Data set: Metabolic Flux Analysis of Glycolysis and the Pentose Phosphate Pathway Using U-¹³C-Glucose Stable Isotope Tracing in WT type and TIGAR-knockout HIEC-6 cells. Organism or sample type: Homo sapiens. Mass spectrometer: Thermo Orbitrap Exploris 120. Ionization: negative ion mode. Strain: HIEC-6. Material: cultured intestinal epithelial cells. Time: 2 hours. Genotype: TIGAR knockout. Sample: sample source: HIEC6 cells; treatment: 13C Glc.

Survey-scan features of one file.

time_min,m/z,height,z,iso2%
6.44,176.8955,8.4e5,-,-
6.44,141.0169,8.1e5,1,-
6.44,191.9838,5.4e5,-,-
6.44,620.0201,2.8e5,1,-
6.44,742.0683,5.5e5,1,6
6.44,137.8918,3.3e5,-,-
6.45,96.9696,5.3e5,-,-
6.45,199.8510,6.5e5,-,-
6.45,118.9269,3.6e5,-,-
6.45,240.8708,2.0e5,-,-
6.46,78.9590,5.0e5,-,-
6.47,192.9114,1.0e6,-,-
6.47,114.9341,6.5e5,-,-
6.47,132.9002,4.5e5,-,-
6.47,236.9712,1.1e6,-,-
6.48,191.9838,5.6e5,-,-
6.48,176.8953,9.2e5,-,-
6.49,213.9084,1.7e5,-,-
6.49,158.9391,9.4e5,-,-
6.49,118.9271,4.0e5,-,-
6.49,238.9688,1.6e5,-,-
6.50,194.9097,2.9e5,-,-
6.50,191.9839,5.8e5,-,-
6.51,141.0169,9.5e5,-,-
6.51,180.8421,1.6e5,-,-
6.51,117.9287,1.5e6,-,-
6.51,137.8918,3.1e5,-,-
6.52,114.9341,7.2e5,-,-
6.52,118.9269,4.3e5,-,-
6.53,192.9114,1.0e6,-,-
6.53,168.9893,3.3e5,-,-
6.53,190.9860,2.6e5,-,-
6.54,218.9583,1.7e5,-,-
6.54,199.8510,7.1e5,-,-
6.57,192.9114,1.1e6,-,-
6.57,176.8953,1.0e6,-,-
6.57,96.9696,5.3e5,-,-
6.57,316.8900,4.6e5,1,-
6.58,199.8510,1.0e6,-,-
6.58,193.0263,2.6e5,-,-
6.58,111.0200,3.5e5,-,-
6.58,78.9590,8.3e5,-,-
6.58,538.8810,4.3e5,-,-
6.59,168.9893,3.7e5,-,-
6.59,561.8606,3.1e5,1,-
6.59,111.0088,7.6e5,-,-
6.59,201.0255,4.2e5,-,-
6.59,604.4709,2.1e5,1,-
6.59,194.9011,1.9e5,-,-
6.59,350.8604,1.9e5,-,-
6.60,539.8788,1.7e6,1,-
6.60,598.9021,4.7e5,-,-
6.60,96.9696,4.1e5,-,-
6.60,554.1232,3.7e5,1,18
6.60,544.8955,2.5e5,-,-
6.60,195.0330,2.3e5,-,-
6.60,73.0295,1.9e5,-,-
6.60,733.0519,1.7e5,-,-
6.60,599.8998,4.0e5,1,-
6.61,402.9949,8.5e5,1,-
6.61,487.9780,5.9e5,-,-
6.61,178.8843,5.4e5,-,-
6.61,99.9257,4.2e5,-,-
6.61,287.9210,4.0e5,-,-
6.61,197.8950,3.8e5,-,-
6.61,603.9710,3.4e5,1,-
6.61,635.1333,2.6e5,-,-
6.61,394.9660,1.7e5,-,-
6.61,156.9446,1.6e5,-,-
6.61,78.9590,1.0e6,-,-
6.61,334.0260,7.3e5,2,-
6.61,615.1439,3.8e5,1,-
6.61,459.9123,3.3e5,-,-
6.61,538.0217,2.5e5,-,-
6.62,333.0286,1.8e6,2,-
6.62,306.0766,1.3e6,1,9
6.62,338.0487,9.7e5,1,11
6.62,201.0710,4.7e5,-,-
6.62,111.0200,4.5e5,-,-
6.62,114.9493,4.4e5,-,-
6.62,667.5639,3.5e5,-,-
6.62,427.8514,3.5e5,-,-
6.62,133.0143,2.9e5,-,-
6.62,603.4719,2.6e5,-,-
6.62,709.0755,2.1e5,-,-
6.62,306.0571,1.9e5,-,-
6.62,192.0231,1.8e5,-,-
6.62,115.0037,1.7e5,-,-
6.62,193.0264,1.6e6,1,19
6.62,362.9940,1.5e6,1,6
6.62,202.0788,9.4e5,1,-
6.62,306.0667,8.3e5,2,-
6.62,128.0353,7.8e5,1,-
6.62,361.9962,7.5e5,-,-
6.62,274.8722,6.2e5,-,-
6.62,631.0590,4.3e5,1,-
6.62,269.4357,4.1e5,-,-
6.62,112.0121,4.1e5,-,-
6.62,113.0155,4.1e5,-,-
6.62,296.0634,3.8e5,2,-
